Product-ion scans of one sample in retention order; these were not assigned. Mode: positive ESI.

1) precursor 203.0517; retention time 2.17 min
80.9857  4 / 83.0410  13 / 98.1290  5 / 113.0452  5 / 116.1440  53 / 125.1481  33 / 127.0225  5 / 130.0945  4 / 131.1655  11 / 143.0918  100 / 144.1165  8 / 146.0461  7 / 158.1793  81 / 159.1839  5 / 161.0577  9 / 167.1205  11 / 171.0434  16 / 172.1652  91 / 175.1266  17 / 185.0645  63 / 186.1349  8

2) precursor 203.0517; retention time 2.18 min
116.1278  40 / 126.0443  17 / 142.9988  100 / 146.1631  13 / 159.9523  6 / 172.1600  71 / 185.1433  61 / 186.1830  6

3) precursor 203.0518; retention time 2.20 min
70.0783  9 / 83.0132  12 / 129.1615  4 / 130.0676  5 / 133.1583  41 / 139.0960  9 / 143.1166  70 / 145.1832  16 / 147.1663  5 / 158.1526  90 / 159.9874  6 / 172.1614  74 / 175.1073  34 / 185.1707  100 / 187.0436  5

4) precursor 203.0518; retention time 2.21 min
83.0773  6 / 113.0981  13 / 116.1560  55 / 121.1243  6 / 131.0754  5 / 133.0195  23 / 143.1543  81 / 158.9652  6 / 160.0632  25 / 171.1691  8 / 172.1553  69 / 175.1555  39 / 185.2175  100 / 186.1435  7

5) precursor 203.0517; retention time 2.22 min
100.0730  32 / 113.1250  7 / 115.1280  22 / 116.1155  66 / 121.0161  6 / 124.0336  9 / 125.0817  24 / 135.1543  5 / 143.0394  72 / 158.1343  88 / 160.0817  27 / 172.1971  100 / 175.2171  5 / 185.0836  54 / 186.1328  31

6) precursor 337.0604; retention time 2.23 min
132.0871  8 / 138.1109  7 / 146.0569  5 / 160.0821  4 / 175.0692  24 / 203.0934  100 / 204.0198  70 / 217.0704  64 / 221.1171  12 / 233.0746  19 / 247.1584  89 / 275.1009  6 / 279.1223  62 / 291.1266  10 / 293.1642  12

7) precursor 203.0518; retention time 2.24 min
88.1127  43 / 115.1442  12 / 116.1090  70 / 125.0949  6 / 126.1423  17 / 133.1682  17 / 139.1698  10 / 143.0788  64 / 146.0531  8 / 157.0807  17 / 158.1662  40 / 161.1025  6 / 167.1807  4 / 172.1559  100 / 175.0882  22 / 185.1491  34

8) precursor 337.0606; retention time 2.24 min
132.0682  7 / 138.1361  7 / 175.0997  24 / 203.1397  100 / 204.0601  68 / 217.1078  61 / 221.1209  13 / 233.1240  19 / 247.1468  88 / 275.1538  7 / 279.1646  59 / 291.1643  11 / 293.2020  12

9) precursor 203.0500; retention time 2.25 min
62.9963  11 / 97.0861  7 / 116.0950  48 / 125.1396  19 / 130.0178  8 / 133.0910  17 / 143.1230  77 / 149.1710  9 / 157.1454  4 / 158.1678  61 / 159.1778  22 / 160.0963  21 / 171.2122  5 / 172.1954  68 / 175.0855  32 / 183.0823  12 / 185.0797  100

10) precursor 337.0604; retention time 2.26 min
132.0292  7 / 138.0830  8 / 146.0399  5 / 175.0496  23 / 178.0038  4 / 203.0698  100 / 203.9933  73 / 217.0563  62 / 221.0435  12 / 233.0567  20 / 247.0654  88 / 275.1000  7 / 279.1172  61 / 291.0839  10 / 293.1135  10

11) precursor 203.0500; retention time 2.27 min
107.1012  6 / 116.1474  78 / 126.1219  10 / 133.0938  52 / 143.0733  100 / 149.9779  9 / 158.1278  29 / 159.1289  28 / 160.1770  13 / 172.1377  90 / 174.1330  9 / 175.1535  10 / 184.2167  6 / 185.1633  94 / 186.1130  24

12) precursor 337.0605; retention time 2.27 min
132.0635  9 / 138.1140  7 / 146.0734  4 / 175.0869  24 / 203.0977  100 / 204.0325  75 / 217.0620  64 / 221.1144  12 / 233.0937  20 / 247.1097  90 / 275.1369  7 / 279.1491  61 / 291.0793  9 / 293.1572  11

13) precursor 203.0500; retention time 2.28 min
90.1094  5 / 119.1018  7 / 129.0092  7 / 143.1356  75 / 146.0461  7 / 147.1231  6 / 150.1985  4 / 156.9804  9 / 158.1827  68 / 160.1787  6 / 161.0832  7 / 171.1582  6 / 172.2007  35 / 175.0749  30 / 183.1804  5 / 185.1409  100

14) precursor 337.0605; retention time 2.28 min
132.0316  7 / 138.0833  7 / 146.0353  4 / 160.0638  4 / 175.0416  24 / 178.0301  4 / 203.0683  100 / 204.0011  74 / 217.0860  63 / 221.0751  11 / 233.0711  20 / 247.0953  88 / 275.0896  7 / 279.1016  62 / 291.0796  10 / 293.1394  11

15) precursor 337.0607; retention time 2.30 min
132.0726  8 / 138.0758  8 / 146.1600  4 / 175.0784  26 / 178.0370  4 / 203.1002  100 / 204.0281  70 / 217.0700  65 / 221.0735  12 / 233.0761  20 / 247.1213  88 / 275.1648  7 / 279.1431  59 / 291.1210  10 / 293.1386  10

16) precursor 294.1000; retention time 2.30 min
132.1018  18 / 133.1153  9 / 160.0916  100 / 161.0566  65 / 247.1729  6 / 248.1924  12

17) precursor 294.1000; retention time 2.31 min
132.1066  18 / 133.0687  8 / 160.0729  100 / 161.0499  58 / 247.0959  7 / 248.1381  10

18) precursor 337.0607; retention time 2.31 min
132.0204  8 / 138.0713  7 / 146.0226  4 / 175.0726  24 / 178.0015  4 / 203.0746  100 / 204.0052  71 / 217.0721  66 / 221.0457  11 / 233.0694  20 / 247.0768  91 / 275.0888  6 / 279.0923  63 / 291.1246  11 / 293.0993  11

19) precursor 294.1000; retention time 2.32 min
132.0614  18 / 133.0575  9 / 160.0658  100 / 161.0626  71 / 247.1524  7 / 248.1340  11

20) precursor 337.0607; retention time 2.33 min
132.0550  7 / 138.1447  7 / 175.0882  23 / 203.1237  100 / 204.0462  70 / 217.1213  61 / 221.1314  11 / 233.1232  19 / 247.1272  85 / 275.1760  7 / 279.1743  57 / 291.1485  9 / 293.1801  12

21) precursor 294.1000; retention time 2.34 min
132.1043  18 / 133.0945  9 / 160.0609  100 / 161.0914  68 / 247.1538  7 / 248.1469  10

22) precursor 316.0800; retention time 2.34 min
154.1562  25 / 156.1941  17 / 168.1873  7 / 195.1549  19 / 199.1583  5 / 207.1762  8 / 211.1483  29 / 213.2066  8 / 225.1982  15 / 239.1945  100 / 253.2522  28 / 255.1990  8 / 258.1590  4 / 271.1827  32

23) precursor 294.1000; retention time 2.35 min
132.0913  19 / 133.1112  7 / 160.1081  100 / 161.0596  52 / 247.1827  7 / 248.1707  8

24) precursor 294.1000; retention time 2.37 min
132.0852  18 / 133.0744  10 / 160.0934  100 / 161.0659  77 / 247.0959  6 / 248.1189  13

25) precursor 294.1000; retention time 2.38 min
132.1180  18 / 133.1112  11 / 160.0610  100 / 161.0869  74 / 247.1393  6 / 248.1558  12

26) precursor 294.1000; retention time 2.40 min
132.1295  18 / 133.1279  6 / 160.1143  100 / 161.1098  51 / 247.1469  7 / 248.1581  8

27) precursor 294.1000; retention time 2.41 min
132.1049  19 / 133.1051  9 / 160.1233  100 / 161.0940  76 / 247.1427  6 / 248.1588  10

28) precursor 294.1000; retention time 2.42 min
132.0861  17 / 133.0894  7 / 160.1059  100 / 161.0764  54 / 247.1557  7 / 248.1223  8

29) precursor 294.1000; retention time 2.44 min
132.1093  19 / 133.0986  12 / 160.0650  100 / 161.0601  80 / 247.1468  6 / 248.1433  11

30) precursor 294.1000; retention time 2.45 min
132.1152  18 / 133.1148  8 / 160.0577  100 / 161.0692  58 / 247.1646  7 / 248.1378  8

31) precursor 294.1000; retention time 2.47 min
132.0930  18 / 133.0856  7 / 160.0639  100 / 161.0449  51 / 247.1427  8 / 248.1114  7

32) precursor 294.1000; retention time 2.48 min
132.1017  18 / 133.0936  11 / 160.1198  100 / 161.0615  81 / 247.1387  6 / 248.1591  12

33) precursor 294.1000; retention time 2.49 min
132.1129  19 / 133.1180  11 / 160.0710  100 / 161.0614  84 / 247.1412  6 / 248.1624  12

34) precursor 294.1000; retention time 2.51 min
132.0993  17 / 133.0757  10 / 160.1023  100 / 161.0486  71 / 247.1093  6 / 248.0959  11

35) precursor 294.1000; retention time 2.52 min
132.0949  17 / 133.1144  8 / 160.0695  100 / 161.0806  60 / 247.1772  7 / 248.1559  9

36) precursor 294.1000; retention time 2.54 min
132.1004  18 / 133.0992  8 / 160.0809  100 / 161.0620  62 / 247.1763  6 / 248.1419  9

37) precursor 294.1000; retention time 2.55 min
132.1065  17 / 133.1076  10 / 160.0662  100 / 161.0767  74 / 247.1071  6 / 248.1363  10

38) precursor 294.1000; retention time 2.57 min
132.0848  18 / 133.0629  9 / 160.0670  100 / 161.0562  69 / 247.0816  6 / 248.1130  11

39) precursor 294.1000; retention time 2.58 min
132.0990  17 / 133.0809  6 / 160.0982  100 / 161.0613  58 / 247.1278  7 / 248.1432  9

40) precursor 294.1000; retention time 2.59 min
132.0533  17 / 133.0909  8 / 160.0383  100 / 161.0446  56 / 247.1259  6 / 248.1309  9

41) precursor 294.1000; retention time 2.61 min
132.1138  19 / 133.0849  11 / 160.1039  100 / 161.0838  79 / 247.1756  6 / 248.1379  11

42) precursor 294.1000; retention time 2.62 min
132.1132  19 / 133.0941  7 / 160.0370  100 / 161.0513  55 / 247.1515  7 / 248.1458  8

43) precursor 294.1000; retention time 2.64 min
132.0805  19 / 133.1052  8 / 160.0911  100 / 161.0434  63 / 247.1477  8 / 248.1428  10

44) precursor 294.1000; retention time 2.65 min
132.0808  18 / 133.0915  11 / 160.0506  100 / 161.0479  82 / 247.1569  5 / 248.1105  14

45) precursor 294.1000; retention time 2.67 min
132.0639  18 / 133.0611  9 / 160.0763  100 / 161.0347  71 / 247.1295  7 / 248.2082  10

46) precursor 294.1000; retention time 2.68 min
132.0972  18 / 133.1000  5 / 160.1142  100 / 161.0823  42 / 247.1780  8 / 248.1210  6

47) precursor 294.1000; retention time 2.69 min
132.1036  18 / 133.1018  6 / 160.0750  100 / 161.0688  46 / 247.1031  8 / 248.1594  6

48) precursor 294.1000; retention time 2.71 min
132.1429  18 / 133.1227  9 / 160.0853  100 / 161.0689  65 / 247.1732  6 / 248.1741  8

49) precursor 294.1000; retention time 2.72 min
132.0901  19 / 133.0876  11 / 160.0781  100 / 161.0559  80 / 247.1137  6 / 248.1469  12

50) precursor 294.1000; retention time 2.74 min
132.0701  18 / 133.0813  10 / 160.0568  100 / 161.0467  70 / 247.1596  7 / 248.1172  11

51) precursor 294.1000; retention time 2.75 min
132.0694  19 / 133.0790  8 / 160.0650  100 / 161.0548  57 / 247.1464  8 / 248.0864  9

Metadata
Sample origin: Homo sapiens
Instrument: LTQ Orbitrap Velos (Thermo Scientific)
Preparation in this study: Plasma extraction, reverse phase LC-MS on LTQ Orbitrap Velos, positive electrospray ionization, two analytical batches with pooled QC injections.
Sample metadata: material: maternal plasma
Dataset: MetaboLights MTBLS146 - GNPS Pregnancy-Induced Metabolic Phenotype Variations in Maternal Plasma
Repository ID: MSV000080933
